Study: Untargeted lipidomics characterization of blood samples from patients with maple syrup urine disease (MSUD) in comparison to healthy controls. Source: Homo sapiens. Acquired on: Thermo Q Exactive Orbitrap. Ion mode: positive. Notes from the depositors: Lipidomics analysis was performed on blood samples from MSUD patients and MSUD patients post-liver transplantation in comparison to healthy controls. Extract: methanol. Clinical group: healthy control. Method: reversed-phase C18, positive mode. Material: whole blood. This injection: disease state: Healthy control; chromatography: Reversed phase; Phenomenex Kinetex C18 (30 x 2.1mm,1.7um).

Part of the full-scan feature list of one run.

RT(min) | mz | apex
0.28 | 850.7882 | 3.1e5
0.28 | 346.9310 | 2.8e5
0.28 | 736.8364 | 2.7e5
0.28 | 429.1665 | 2.5e5
0.28 | 834.8136 | 2.4e5
0.28 | 492.8255 | 2.4e5
0.28 | 510.9387 | 2.4e5
0.28 | 718.8636 | 2.3e5
0.28 | 408.8243 | 2.3e5
0.28 | 628.9580 | 2.2e5
0.28 | 344.9725 | 2.1e5
0.28 | 526.9130 | 2.1e5
0.28 | 672.8065 | 2.0e5
0.28 | 444.9125 | 1.9e5
0.28 | 476.8511 | 1.9e5
0.28 | 438.9158 | 1.9e5
0.28 | 326.9049 | 1.8e5
0.28 | 608.9147 | 1.8e5
0.28 | 286.9306 | 1.6e5
0.28 | 318.8346 | 1.4e5
0.28 | 542.8839 | 1.3e5
0.28 | 362.9049 | 1.2e5
0.30 | 724.8009 | 3.5e5
0.30 | 516.8697 | 3.4e5
0.30 | 808.8031 | 3.4e5
0.30 | 890.8072 | 3.3e5
0.30 | 858.8579 | 3.3e5
0.30 | 848.7892 | 3.3e5
0.30 | 814.7916 | 3.2e5
0.30 | 360.9456 | 3.1e5
0.30 | 180.9664 | 3.1e5
0.30 | 406.8268 | 3.1e5
0.30 | 372.8292 | 3.0e5
0.30 | 418.8926 | 3.0e5
0.30 | 700.8410 | 2.9e5
0.30 | 904.7805 | 2.9e5
0.30 | 470.8637 | 2.8e5
0.30 | 604.7792 | 2.8e5
0.30 | 970.8100 | 2.7e5
0.30 | 986.7842 | 2.6e5
0.30 | 454.8896 | 2.6e5
0.30 | 614.8471 | 2.5e5
0.30 | 500.8953 | 2.5e5
0.30 | 866.7616 | 2.4e5
0.30 | 938.8626 | 2.4e5
0.30 | 358.8531 | 2.4e5
0.30 | 798.8187 | 2.4e5
0.30 | 318.8784 | 2.3e5
0.30 | 238.9134 | 2.3e5
0.30 | 302.9048 | 2.2e5
0.30 | 864.7627 | 2.2e5
0.30 | 636.8111 | 2.1e5
0.30 | 455.2040 | 2.1e5
0.30 | 782.7598 | 2.1e5
0.30 | 574.8287 | 2.1e5
0.30 | 726.9349 | 2.0e5
0.30 | 956.8357 | 2.0e5
0.30 | 376.8582 | 1.9e5
0.30 | 744.9064 | 1.9e5
0.30 | 411.2964 | 1.8e5
0.30 | 405.1672 | 1.8e5
0.30 | 912.7681 | 1.8e5
0.30 | 696.8515 | 1.8e5
0.30 | 155.7830 | 1.7e5
0.30 | 1052.8136 | 1.7e5
0.30 | 988.7844 | 1.6e5
0.30 | 646.9302 | 1.6e5
0.30 | 540.9269 | 1.6e5
0.30 | 590.8028 | 1.6e5
0.30 | 351.2158 | 1.5e5
0.30 | 842.8831 | 1.5e5
0.30 | 493.1824 | 1.5e5
0.30 | 391.2087 | 1.5e5
0.30 | 572.8112 | 1.3e5
0.30 | 1036.8408 | 1.3e5
0.30 | 278.8809 | 1.2e5
0.30 | 146.0189 | 1.1e5
0.32 | 223.0246 | 3.5e5
0.32 | 214.8500 | 3.0e5
0.32 | 972.8105 | 2.2e5
0.32 | 392.8321 | 1.7e5
0.32 | 413.1710 | 1.7e5
0.32 | 726.8000 | 1.6e5
0.32 | 402.9187 | 1.6e5
0.32 | 630.2798 | 1.5e5
0.32 | 140.9364 | 1.5e5
0.32 | 333.2057 | 1.3e5
0.32 | 386.2535 | 1.3e5
0.32 | 490.8089 | 1.3e5
0.32 | 375.2140 | 1.3e5
0.32 | 317.2108 | 1.2e5
0.32 | 403.0045 | 1.0e5
0.34 | 552.3294 | 3.2e5
0.34 | 207.0507 | 2.3e5
0.34 | 376.9294 | 1.8e5
0.34 | 463.2091 | 1.7e5
0.34 | 209.0088 | 1.6e5
0.34 | 228.1958 | 1.6e5
0.34 | 588.2332 | 1.3e5
0.34 | 193.0350 | 1.2e5
